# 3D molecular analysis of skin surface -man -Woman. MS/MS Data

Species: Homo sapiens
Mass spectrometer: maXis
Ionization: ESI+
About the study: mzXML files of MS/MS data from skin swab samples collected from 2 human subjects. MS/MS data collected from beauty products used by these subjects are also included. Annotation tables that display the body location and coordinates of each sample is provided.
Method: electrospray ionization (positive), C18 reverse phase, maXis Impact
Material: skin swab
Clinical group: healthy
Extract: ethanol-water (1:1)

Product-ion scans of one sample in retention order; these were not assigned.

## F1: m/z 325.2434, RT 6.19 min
132.047	39
148.077	36
155.121	30
167.182	46
195.144	52
213.127	40
237.098	47
245.154	51
253.135	39
253.227	41
254.213	36
261.119	42
269.246	42
270.139	45
281.160	75
285.273	91
286.087	40
286.272	29
299.262	29
310.306	97
321.055	26
323.210	100

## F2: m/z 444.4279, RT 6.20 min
119.086	90
132.995	85
139.107	70
167.022	80
179.087	74
195.133	70
207.135	72
295.193	66
315.223	77
327.167	75
329.204	84
339.347	66
345.168	80
364.252	70
365.270	75
366.149	79
383.377	69
390.309	66
425.239	100
429.336	67
442.194	66
442.252	82

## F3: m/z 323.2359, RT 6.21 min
117.075	36
131.004	41
138.888	28
141.125	57
145.106	38
160.125	43
172.143	50
175.114	32
209.159	41
215.124	53
220.895	43
229.077	38
234.909	26
235.247	51
261.244	18
267.268	42
267.336	46
276.985	47
281.247	32
282.299	26
306.169	35
321.241	100

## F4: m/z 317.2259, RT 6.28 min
147.081	67
149.052	75
162.098	46
167.105	62
183.031	59
183.114	64
185.153	100
187.135	70
199.154	72
216.867	82
223.119	69
229.188	54
232.875	46
273.136	95
274.137	67
276.098	54
289.913	49
315.231	93
315.259	25

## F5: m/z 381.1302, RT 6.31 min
165.091	59
201.091	100
253.144	100
258.133	96
265.183	84
269.132	78
278.049	65
303.116	67
317.254	61
320.217	71
323.266	75
334.136	63
337.203	59
338.713	76
339.127	90
341.209	67
350.137	94
365.221	80
379.199	63
379.244	71
379.277	94
379.346	86

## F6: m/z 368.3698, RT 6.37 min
105.072	15
107.050	15
107.095	18
168.900	17
201.040	16
280.931	15
283.267	24
299.049	17
310.237	16
310.304	19
325.235	15
327.198	100
328.201	17
335.061	19
336.232	20
341.070	15
345.213	43
351.073	18
351.337	19
358.178	15
366.138	56
366.714	19

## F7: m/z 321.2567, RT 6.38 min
143.095	100
156.032	64
162.948	9
178.810	56
191.041	23
235.107	45
243.005	67
277.201	67
277.230	61
281.147	68
281.174	24
283.274	70
295.200	68
298.987	58
301.176	77
303.186	50
306.149	59
311.201	55
319.125	80
319.223	95
319.325	62

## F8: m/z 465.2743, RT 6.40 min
100.968	15
177.116	14
195.128	16
222.977	17
228.978	15
230.966	13
274.121	16
319.097	15
320.164	13
363.292	18
381.264	17
383.158	15
385.292	100
386.292	21
388.338	13
406.171	18
411.231	16
419.176	33
425.181	16
443.200	23
462.419	15
463.295	17

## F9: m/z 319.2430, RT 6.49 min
109.062	75
168.094	25
172.128	88
205.121	38
215.984	54
219.012	62
223.203	69
228.057	62
238.211	8
246.021	54
275.203	57
281.107	63
317.120	66
317.209	100

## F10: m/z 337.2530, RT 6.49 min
119.025	54
123.118	60
125.091	34
126.094	36
142.938	86
158.962	39
205.084	57
221.032	46
222.977	53
273.127	70
273.193	39
295.272	66
310.082	49
328.144	51
328.389	53
328.905	29
335.149	49
335.218	100

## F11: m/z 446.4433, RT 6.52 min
141.093	91
169.136	83
202.929	74
220.978	75
223.128	98
235.128	83
239.177	87
250.168	100
301.964	89
325.327	81
340.361	83
340.394	72
341.355	83
347.131	81
350.688	85
365.141	72
383.175	77
402.161	83
410.336	92
419.166	72
419.193	83
424.181	75

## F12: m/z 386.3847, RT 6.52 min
110.094	38
151.007	43
210.162	28
237.226	38
250.117	39
251.151	32
261.151	49
281.044	34
286.232	28
297.279	100
298.287	33
306.030	29
309.795	38
324.327	52
325.201	34
329.244	32
352.734	69
357.218	27
363.057	44
375.712	32
384.270	38
384.344	50

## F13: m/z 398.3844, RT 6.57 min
109.102	40
179.801	31
252.869	32
263.204	37
280.714	33
282.082	45
309.281	100
310.277	35
333.388	31
335.951	28
340.122	32
340.831	35
348.705	34
353.197	29
356.173	39
360.233	31
365.316	37
396.126	32
396.157	36
396.241	30
396.314	30
396.712	39

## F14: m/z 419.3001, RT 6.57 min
142.059	29
158.110	24
232.169	24
235.159	25
239.241	25
247.061	28
283.260	32
293.140	25
296.168	29
297.278	29
298.281	31
299.279	25
307.226	28
336.181	26
340.195	24
357.700	33
364.176	25
416.347	25
416.379	30
417.063	24
417.252	42
417.376	100

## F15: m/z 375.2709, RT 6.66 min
159.115	79
173.085	86
222.104	100
253.148	72
257.189	47
259.203	66
282.213	81
284.276	69
285.274	52
287.807	55
298.231	81
309.148	83
328.216	76
331.219	59
335.084	97
347.354	50
356.301	91
358.231	72
372.351	71
373.221	67
373.273	72
373.352	83

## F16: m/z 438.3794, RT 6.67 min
95.048	78
96.064	100
109.105	72
132.104	73
133.087	82
135.129	63
180.130	72
189.109	67
215.201	77
217.100	80
276.790	77
309.274	67
324.170	75
327.196	67
333.312	75
340.210	72
357.154	68
397.177	65
399.230	62
417.315	68
421.236	78
421.293	67

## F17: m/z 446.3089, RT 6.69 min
169.139	44
177.106	43
209.197	56
239.165	55
265.168	44
296.333	77
318.163	48
327.265	45
385.184	83
385.387	45
405.289	45
408.191	54
427.204	49
427.298	45
435.806	54
443.233	44
443.271	50
443.337	88
443.813	47
444.306	100
444.344	94
444.395	45

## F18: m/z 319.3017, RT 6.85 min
83.944	35
131.928	29
133.091	26
133.124	7
149.093	36
151.097	100
152.023	7
160.985	30
197.117	18
219.171	23
239.054	29
245.216	19
255.986	20
263.197	39
277.174	26
279.052	26
283.082	23
299.224	34
317.208	31

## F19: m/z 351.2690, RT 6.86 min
91.122	58
104.984	43
151.097	75
160.133	67
172.122	15
220.094	45
259.857	67
263.168	82
275.173	64
309.203	84
310.212	49
313.286	100
321.165	64
322.247	52
331.309	42
333.260	57
335.221	51
339.370	36
347.702	33
349.177	85
349.266	51
349.333	13

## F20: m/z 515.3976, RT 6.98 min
133.103	18
193.120	23
224.978	22
275.204	21
289.196	24
293.217	18
303.106	19
307.184	23
326.110	18
327.073	19
341.323	19
355.261	22
397.265	23
399.283	32
401.144	20
402.157	24
455.304	18
457.315	24
458.337	21
470.387	22
489.887	18
513.354	100

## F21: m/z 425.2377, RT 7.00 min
121.862	62
134.065	73
142.940	57
154.074	59
173.087	64
176.809	57
197.070	65
213.054	66
240.758	64
279.165	50
293.094	54
293.203	64
304.667	61
311.201	100
337.122	51
350.226	57
384.075	50
385.184	93
385.781	72
386.168	70
423.286	53
423.337	78

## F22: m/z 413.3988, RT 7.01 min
109.105	44
133.080	32
151.107	40
163.144	32
173.130	37
245.225	38
263.175	39
280.180	37
317.176	47
321.001	37
333.210	43
333.289	45
346.249	36
381.186	49
382.700	46
394.760	51
395.367	100
397.235	32
397.366	34
401.451	39
411.311	34
411.352	33

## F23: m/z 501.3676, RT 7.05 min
100.992	9
125.095	10
144.115	9
153.164	9
173.139	8
181.057	10
241.076	9
249.149	9
279.160	9
297.176	9
299.131	10
313.286	9
325.280	9
339.256	8
413.097	9
443.282	9
470.326	9
480.035	9
498.377	11
499.297	17
499.375	20
501.369	100

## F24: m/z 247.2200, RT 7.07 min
105.072	54
116.971	32
125.099	33
128.957	48
133.106	52
135.120	32
137.133	41
147.119	29
161.099	37
175.143	28
178.121	34
186.779	31
189.165	100
203.181	40
204.952	42
209.122	10
221.152	48
223.095	26
229.195	73
230.207	46
245.099	65
245.131	35

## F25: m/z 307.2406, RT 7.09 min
109.102	65
132.947	48
135.120	39
154.092	93
161.132	47
193.164	44
203.113	51
223.101	40
241.194	47
247.089	64
259.007	48
263.003	64
305.105	57
305.147	100
305.202	53

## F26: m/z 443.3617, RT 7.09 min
94.922	38
95.081	27
109.100	30
130.997	30
153.130	27
161.132	38
180.143	37
216.091	40
255.776	28
271.973	34
311.291	100
312.295	33
321.244	32
325.311	51
334.777	28
351.990	33
365.316	31
400.239	33
424.066	29
425.318	30
431.764	38
441.352	40

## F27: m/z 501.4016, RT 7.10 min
147.127	65
153.085	54
175.043	56
226.176	60
229.125	59
233.118	71
263.158	52
269.168	61
286.238	66
346.719	54
362.734	68
363.140	52
421.198	99
451.291	60
453.785	76
468.998	63
473.742	66
498.359	100
499.206	55
499.300	83
499.369	85
499.377	72

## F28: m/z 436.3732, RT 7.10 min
96.042	69
96.990	52
133.094	63
187.149	51
195.091	55
227.108	57
227.206	71
227.217	100
251.024	63
261.148	86
269.178	55
282.276	62
285.169	88
290.246	54
297.186	66
317.215	52
337.111	63
389.189	60
397.188	60
422.363	69
428.277	54
434.294	66

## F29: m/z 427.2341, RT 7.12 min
111.117	62
139.074	59
182.082	71
205.055	100
212.137	58
231.057	67
247.221	55
259.116	79
263.143	65
263.172	55
303.165	70
311.292	62
325.198	67
331.233	62
347.305	61
366.321	59
371.286	59
389.174	70
409.349	88
424.447	58
425.280	56
425.375	77

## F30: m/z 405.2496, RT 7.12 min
131.084	21
169.136	28
185.078	18
203.020	25
203.117	33
203.764	19
227.054	24
243.160	19
267.187	21
268.708	21
269.106	24
277.708	19
321.230	24
325.269	100
325.303	19
326.153	25
327.290	21
359.207	27
372.206	25
373.798	27
402.377	41
403.172	18

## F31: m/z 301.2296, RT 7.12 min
109.098	95
124.975	45
126.956	23
127.158	95
189.131	100
193.159	95
193.195	93
243.080	43
252.199	75
257.246	82
265.190	77
285.169	36

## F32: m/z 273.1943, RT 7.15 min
96.093	24
110.121	8
149.093	25
183.220	24
192.173	21
192.192	32
205.078	18
206.074	21
212.211	51
217.261	13
229.101	25
229.213	20
230.222	100
230.836	7
231.221	18
231.799	9
271.080	24
271.196	18

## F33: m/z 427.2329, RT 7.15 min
154.995	44
167.141	44
174.010	44
243.865	46
267.167	52
273.030	100
282.036	47
285.183	48
293.200	45
325.334	42
353.268	44
355.171	44
359.207	42
360.196	51
371.213	57
373.282	45
381.198	46
385.155	87
386.159	82
391.301	43
411.324	48
425.381	51

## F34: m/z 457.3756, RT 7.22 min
99.083	58
119.084	54
121.101	60
179.932	61
187.773	50
191.134	74
258.258	49
263.966	63
275.275	60
291.165	57
298.746	54
308.161	51
323.252	56
341.246	57
347.060	64
363.128	68
392.447	64
409.171	63
424.369	75
439.346	100
454.387	49
454.455	50

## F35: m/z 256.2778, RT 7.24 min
153.073	82
181.159	78
183.999	100
194.034	49
197.101	65
206.131	87
219.130	64
219.198	18
234.192	87
236.158	58
236.246	75
236.791	100
238.162	31

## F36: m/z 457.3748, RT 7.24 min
108.988	67
133.085	48
161.893	44
190.930	48
212.070	48
218.006	44
261.138	61
286.195	42
299.913	52
323.226	36
325.068	36
351.669	61
371.235	50
417.961	60
437.365	44
439.373	48
441.378	100
442.176	44
454.383	40
455.335	68
455.385	60
455.411	52

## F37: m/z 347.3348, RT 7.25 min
119.082	63
127.142	57
133.092	49
142.080	59
145.015	60
151.096	100
189.920	45
211.763	40
223.125	11
274.233	59
277.107	57
286.043	65
289.128	20
289.216	56
305.140	29
316.202	64
327.664	70
336.841	60
345.131	35
345.157	31
345.220	68
345.228	37

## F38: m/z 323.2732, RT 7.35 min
155.148	66
170.864	59
175.072	38
176.119	70
181.081	67
207.058	66
216.159	48
232.202	60
232.946	26
279.215	48
285.099	12
321.187	36
321.237	100
321.697	23

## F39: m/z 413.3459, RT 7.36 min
135.006	77
214.888	68
295.220	65
295.267	53
312.129	51
313.167	59
316.150	54
329.193	54
335.685	52
335.860	77
343.765	57
345.287	54
351.166	52
353.255	84
365.149	51
371.236	51
375.210	51
379.262	100
394.389	54
398.299	52
405.298	81
411.297	100

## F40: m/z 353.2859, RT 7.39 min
113.074	44
123.118	43
133.087	37
147.122	46
161.063	45
199.032	43
227.057	38
229.053	43
267.795	40
282.865	40
309.128	42
311.152	53
311.187	39
313.177	70
313.307	41
316.861	41
319.168	43
331.171	38
331.729	47
338.339	100
351.143	44
351.257	57

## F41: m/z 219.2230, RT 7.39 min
135.117	48
150.140	30
158.972	29
197.078	23
206.091	33
217.108	100

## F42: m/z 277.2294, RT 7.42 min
121.101	33
123.120	47
135.078	41
140.075	44
149.016	34
149.096	100
149.132	58
151.034	55
165.160	53
181.122	56
195.077	45
195.169	46
205.980	41
219.095	34
219.204	38
233.185	47
237.122	55
243.210	43
244.223	35
261.225	29
275.095	44
275.130	48

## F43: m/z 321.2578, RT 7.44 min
103.060	44
105.070	63
135.113	60
145.101	52
149.033	50
149.125	64
160.993	55
163.151	50
178.988	60
179.140	64
189.125	44
209.154	45
219.048	66
219.127	55
235.171	51
237.104	50
250.234	42
277.215	100
278.214	61
311.204	51
319.093	59
319.260	46

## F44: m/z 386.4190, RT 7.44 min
94.970	24
97.967	24
113.093	20
115.896	20
125.131	27
216.276	29
276.164	21
281.080	16
297.269	28
299.345	24
303.303	16
324.315	24
324.358	16
326.092	20
345.209	26
345.242	18
350.388	19
366.191	19
368.386	100
369.393	50
370.392	21
382.871	17

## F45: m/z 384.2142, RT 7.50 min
191.063	24
202.052	21
241.092	22
241.237	24
251.277	20
267.229	21
272.065	85
273.073	22
284.135	31
296.336	28
323.266	30
325.210	22
328.854	23
338.374	28
340.316	26
365.758	30
366.718	22
367.381	24
368.393	100
373.271	25
381.261	33
381.824	21

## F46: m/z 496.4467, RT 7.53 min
76.096	16
111.119	18
121.099	16
141.169	19
177.111	32
221.135	20
239.149	30
241.030	18
278.192	22
283.179	19
285.273	31
299.183	17
355.280	19
391.334	18
394.361	16
455.750	18
457.345	19
459.479	21
479.397	100
480.400	28
481.365	18
493.315	18

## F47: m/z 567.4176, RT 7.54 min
145.037	63
191.013	55
199.148	56
245.063	65
324.713	57
329.309	60
334.239	62
402.744	72
426.262	69
439.290	69
457.302	57
499.367	56
522.760	77
532.997	66
540.175	78
543.227	82
564.532	73
564.863	80
564.934	77
565.348	100
565.396	83
565.451	62

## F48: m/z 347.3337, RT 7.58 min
113.134	30
121.086	22
133.085	31
141.165	26
151.096	100
152.101	36
157.128	41
189.150	20
197.156	36
198.231	29
258.086	29
271.252	32
288.009	37
299.844	35
305.828	24
329.258	27
331.291	20
331.888	48
345.069	27
345.164	20
345.196	25
345.245	29

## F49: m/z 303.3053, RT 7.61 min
210.079	60
217.184	92
260.168	85
266.771	12
267.278	77
289.145	87
301.125	100

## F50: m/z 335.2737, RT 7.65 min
119.086	62
186.143	50
226.284	77
233.188	54
234.229	50
237.110	48
238.125	87
252.869	71
260.884	79
262.178	98
279.757	65
289.693	69
295.193	52
302.732	38
307.204	100
319.196	88
325.208	85
331.950	38
333.151	90
333.244	67
333.278	54

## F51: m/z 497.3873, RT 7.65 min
110.073	27
155.099	38
163.159	28
171.080	34
180.894	28
207.132	31
253.084	28
281.077	27
283.277	35
319.310	30
327.196	31
340.188	33
358.298	33
381.275	100
382.274	52
382.302	30
383.295	36
390.222	28
401.247	27
437.298	27
439.319	37
495.336	57

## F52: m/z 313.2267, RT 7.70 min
111.119	43
123.087	94
161.094	80
200.175	94
226.944	61
227.229	10
246.186	86
255.131	80
257.249	100
260.021	63
265.751	84
267.216	92
296.172	88
311.164	80
311.272	57
311.314	63

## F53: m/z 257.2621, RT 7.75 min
182.165	100
187.056	45
193.092	73
194.944	51
204.850	23
219.227	46
223.190	51

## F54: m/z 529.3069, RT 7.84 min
109.096	46
142.940	100
177.119	52
182.956	48
195.055	54
228.177	47
239.161	64
265.190	53
279.116	52
302.223	59
351.740	58
388.663	65
429.316	47
435.262	56
441.846	52
449.298	47
449.387	49
458.051	48
478.058	63
507.543	48
526.301	71
527.713	78

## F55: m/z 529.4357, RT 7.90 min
133.084	45
175.085	40
178.111	39
188.109	48
191.013	40
221.135	41
243.157	53
258.185	41
272.200	45
282.273	39
294.722	54
302.275	39
338.238	45
347.220	39
347.365	39
373.209	45
393.808	43
449.393	100
459.919	42
526.333	40
526.836	80
527.349	62

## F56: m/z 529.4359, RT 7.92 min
133.115	72
135.000	68
141.166	73
142.938	73
153.053	71
159.080	83
236.167	69
239.148	73
266.134	63
272.205	88
286.215	65
288.212	69
300.299	75
323.195	68
338.227	65
449.384	65
450.380	96
496.329	100
509.504	67
526.382	95
527.314	87
527.372	89

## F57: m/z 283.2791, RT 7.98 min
97.071	34
105.068	29
107.085	52
108.090	33
121.099	32
125.101	52
135.117	65
143.108	39
163.149	70
167.145	46
177.160	45
181.157	53
185.151	55
195.172	48
211.153	29
221.088	30
223.241	30
240.271	36
247.245	100
248.250	94
265.252	49
266.256	55

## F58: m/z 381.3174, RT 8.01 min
135.011	78
199.148	68
235.162	82
242.286	80
242.739	80
243.946	73
297.046	77
297.269	58
301.898	68
312.902	87
315.969	72
318.351	85
331.273	73
337.400	93
339.183	70
341.181	65
343.311	100
358.223	75
363.201	53
363.235	83
378.301	80
379.205	60

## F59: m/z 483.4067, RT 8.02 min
95.089	8
110.964	9
169.017	6
177.111	6
243.167	7
267.151	8
288.046	6
300.172	6
365.282	6
372.164	6
389.197	7
395.389	7
414.912	7
426.389	6
427.310	6
439.144	10
440.726	7
441.126	24
443.127	6
450.362	6
481.271	14
481.365	100

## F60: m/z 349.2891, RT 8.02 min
122.897	38
130.924	38
155.106	47
186.219	48
192.206	20
197.973	32
247.024	59
268.085	31
288.087	32
299.247	52
333.195	62
345.187	27
347.135	100
347.255	56
